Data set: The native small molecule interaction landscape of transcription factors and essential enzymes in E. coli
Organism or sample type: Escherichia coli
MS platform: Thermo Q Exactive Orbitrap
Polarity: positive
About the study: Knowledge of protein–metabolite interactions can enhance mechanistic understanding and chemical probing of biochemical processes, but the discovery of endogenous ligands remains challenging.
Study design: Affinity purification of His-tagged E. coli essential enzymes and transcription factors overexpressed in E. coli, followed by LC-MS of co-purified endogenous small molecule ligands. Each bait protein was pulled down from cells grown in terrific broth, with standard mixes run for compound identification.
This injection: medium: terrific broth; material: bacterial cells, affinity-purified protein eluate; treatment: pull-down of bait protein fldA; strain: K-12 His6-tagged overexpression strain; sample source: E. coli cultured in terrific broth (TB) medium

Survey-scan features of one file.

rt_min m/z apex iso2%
0.11 118.090 8.7e4 -
0.33 265.137 1.0e5 -
0.41 265.364 1.5e5 -
0.46 265.133 1.5e5 -
0.54 305.099 7.5e4 -
0.56 118.089 1.2e5 -
0.71 322.185 1.7e5 -
0.76 265.131 1.4e5 -
0.92 301.224 1.2e7 1
0.92 240.221 5.4e6 -
0.92 317.219 5.1e6 -
0.92 301.215 1.9e6 -
0.92 242.218 1.7e6 -
0.92 317.209 9.3e5 -
0.92 200.104 7.7e5 -
0.92 315.230 4.3e5 -
0.92 258.218 3.9e5 -
0.92 120.123 1.8e5 -
0.92 180.101 1.7e5 -
0.92 850.072 1.4e5 -
0.94 239.224 7.8e8 33
0.94 219.242 2.1e7 -
0.94 279.263 1.2e7 -
0.94 255.219 6.7e6 102
0.94 691.340 8.9e5 -
0.94 1336.340 3.3e5 -
0.94 178.143 2.2e5 -
0.94 1336.427 2.1e5 -
0.94 319.258 1.9e5 -
0.96 558.231 1.2e7 5
0.96 574.226 2.6e6 -
0.96 297.183 1.9e6 -
0.96 556.215 1.4e6 -
0.96 299.180 1.2e6 -
0.96 675.345 6.5e5 -
0.96 238.245 1.3e5 -
0.98 118.123 3.9e8 -
0.98 277.201 3.9e6 -
0.98 580.213 1.9e6 -
0.98 596.208 1.6e6 -
0.98 479.092 1.6e6 -
0.98 279.198 1.2e6 -
0.98 319.135 1.1e6 -
0.98 160.086 1.1e6 -
0.98 222.086 6.3e5 -
0.98 238.080 5.8e5 -
0.98 263.109 5.4e5 -
0.98 393.172 4.8e5 -
0.98 321.151 2.5e5 -
0.98 449.198 2.3e5 -
0.98 353.207 2.0e5 -
0.98 467.209 2.0e5 -
0.98 123.091 1.2e5 -
1.00 235.237 2.8e8 1
1.00 140.104 1.8e7 -
1.00 164.930 5.2e6 -
1.00 236.235 2.3e6 -
1.00 142.948 1.7e6 -
1.00 501.074 1.7e6 -
1.00 304.026 1.1e6 -
1.00 260.063 9.7e5 -
1.00 282.044 7.3e5 -
1.00 257.098 6.6e5 -
1.00 375.161 4.2e5 -
1.00 322.037 4.1e5 -
1.00 141.102 3.7e5 -
1.00 409.990 3.3e5 -
1.00 285.092 1.7e5 -
1.00 1391.287 1.7e5 -
1.00 242.283 1.6e5 -
1.00 335.198 1.3e5 -
1.02 180.096 4.9e6 -
1.02 186.911 3.7e6 -
1.02 226.904 3.3e6 -
1.02 292.875 2.0e6 -
1.02 266.896 1.9e6 -
1.02 332.868 1.6e6 -
1.02 136.112 1.4e6 -
1.02 245.099 8.6e5 -
1.02 523.056 6.8e5 -
1.02 344.019 6.7e5 -
1.02 204.922 5.1e5 -
1.02 294.873 5.0e5 -
1.02 118.088 5.0e5 -
1.02 205.103 3.9e5 -
1.02 287.051 3.8e5 -
1.02 403.176 3.4e5 -
1.02 203.088 3.4e5 -
1.02 267.081 3.4e5 -
1.02 469.148 3.4e5 -
1.02 500.858 3.0e5 -
1.02 341.117 3.0e5 -
1.02 189.073 2.9e5 -
1.02 363.183 2.6e5 -
1.02 354.876 2.1e5 -
1.02 215.088 1.8e5 -
1.02 248.911 1.6e5 -
1.04 286.060 6.0e6 -
1.04 246.068 2.6e6 -
1.04 392.024 2.2e6 -
